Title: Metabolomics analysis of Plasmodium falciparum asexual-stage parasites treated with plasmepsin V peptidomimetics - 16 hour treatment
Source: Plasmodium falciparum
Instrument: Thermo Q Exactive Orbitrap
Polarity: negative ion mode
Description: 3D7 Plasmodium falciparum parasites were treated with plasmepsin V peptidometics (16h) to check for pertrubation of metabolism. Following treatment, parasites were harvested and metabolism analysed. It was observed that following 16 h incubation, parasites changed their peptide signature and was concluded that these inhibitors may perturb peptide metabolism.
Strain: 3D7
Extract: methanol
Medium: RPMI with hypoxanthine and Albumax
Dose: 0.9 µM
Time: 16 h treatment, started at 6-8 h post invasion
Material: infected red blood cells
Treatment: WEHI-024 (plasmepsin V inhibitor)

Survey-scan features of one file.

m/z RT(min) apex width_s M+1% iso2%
292.192 27.73 9.4e4 28 - -
158.944 27.73 7.2e4 13 - -
517.334 27.73 6.2e4 17 - -
224.916 27.74 7.7e4 23 - -
152.035 27.74 6.5e4 16 - -
129.056 27.74 6.3e4 25 - -
126.905 27.74 6.3e4 19 - -
190.944 27.74 5.2e4 20 - -
531.255 27.76 2.0e5 14 - -
250.940 27.76 5.8e4 13 - -
155.083 27.77 1.2e5 9 - -
590.815 27.77 1.0e5 10 - -
451.227 27.77 6.9e4 8 - -
96.977 27.77 6.8e4 7 - -
246.942 27.77 6.4e4 23 - -
137.024 27.79 1.4e5 12 - -
286.177 27.79 1.1e5 12 - -
94.993 27.79 6.8e4 10 - -
546.823 27.80 2.7e5 35 - -
207.150 27.80 2.0e5 18 - -
490.874 27.80 1.8e5 22 - -
401.871 27.80 1.1e5 28 - -
235.170 27.82 3.5e5 31 25 -
235.121 27.82 1.7e5 15 - -
512.346 27.82 1.0e5 9 - -
284.268 27.82 1.0e5 6 - -
95.980 27.82 9.4e4 6 - -
130.087 27.82 8.7e4 6 - -
223.134 27.82 7.9e4 6 - -
138.020 27.83 2.4e5 19 - -
220.147 27.83 1.4e5 19 - -
206.155 27.83 1.1e5 16 - -
253.217 27.83 8.6e4 7 - -
211.134 27.83 8.0e4 6 - -
453.300 27.83 7.7e4 14 - -
677.437 27.83 5.4e4 9 - -
221.155 27.85 1.9e5 19 - -
225.198 27.85 1.5e5 6 - -
206.047 27.85 1.4e5 24 - -
356.904 27.85 1.2e5 24 - -
382.207 27.85 8.7e4 17 - -
129.092 27.85 8.6e4 13 - -
168.050 27.85 8.2e4 16 - -
495.323 27.87 2.1e5 18 - -
169.098 27.87 1.4e5 11 - -
246.150 27.87 8.1e4 23 - -
678.441 27.87 5.6e4 9 - -
225.179 27.88 2.2e5 18 - -
451.244 27.88 1.2e5 6 - -
160.077 27.88 9.6e4 18 - -
488.877 27.88 9.0e4 15 - -
205.160 27.88 8.8e4 16 - -
171.103 27.88 7.9e4 13 - -
225.118 27.90 1.5e5 6 - -
451.433 27.90 1.3e5 6 - -
717.486 27.90 8.6e4 13 - -
225.184 27.91 3.0e5 38 - -
569.266 27.91 2.3e5 13 48 -
225.205 27.91 2.2e5 4 - -
451.225 27.91 2.1e5 9 - -
239.067 27.91 1.6e5 21 - -
269.248 27.91 1.6e5 26 - -
229.171 27.91 1.5e5 14 - -
233.155 27.91 1.5e5 19 - -
513.203 27.91 1.4e5 9 - -
115.076 27.91 1.1e5 6 - -
462.867 27.91 9.4e4 15 - -
290.030 27.91 8.1e4 9 - -
250.145 27.93 2.8e5 36 - -
133.066 27.93 8.9e4 27 - -
119.050 27.93 5.9e4 8 - -
251.165 27.93 5.3e4 17 - -
777.523 27.94 3.3e5 31 - -
135.945 27.94 2.7e5 18 - -
381.203 27.94 2.7e5 33 - -
237.124 27.94 2.3e5 40 - -
791.539 27.94 1.9e5 11 50 -
492.871 27.94 1.4e5 19 - -
652.791 27.94 1.2e5 5 - -
281.249 27.94 9.6e4 20 - -
580.279 27.94 9.0e4 29 - -
494.868 27.94 6.0e4 8 - -
184.960 27.94 5.4e4 13 - -
212.075 27.96 2.6e5 17 - -
91.022 27.96 2.2e5 31 - -
475.317 27.96 1.8e5 12 - -
641.276 27.96 1.8e5 16 - -
663.258 27.96 1.1e5 34 - -
188.948 27.96 7.1e4 19 - -
473.346 27.96 5.6e4 6 - -
183.103 27.96 5.4e4 10 - -
122.972 27.96 5.4e4 22 - -
145.123 27.97 1.9e5 17 - -
256.236 27.97 1.8e5 17 - -
749.492 27.97 1.6e5 23 - -
451.414 27.97 1.5e5 14 - -
230.155 27.97 1.4e5 6 - -
295.907 27.97 8.9e4 22 - -
623.240 27.97 6.2e4 30 - -
233.103 27.97 5.9e4 18 - -
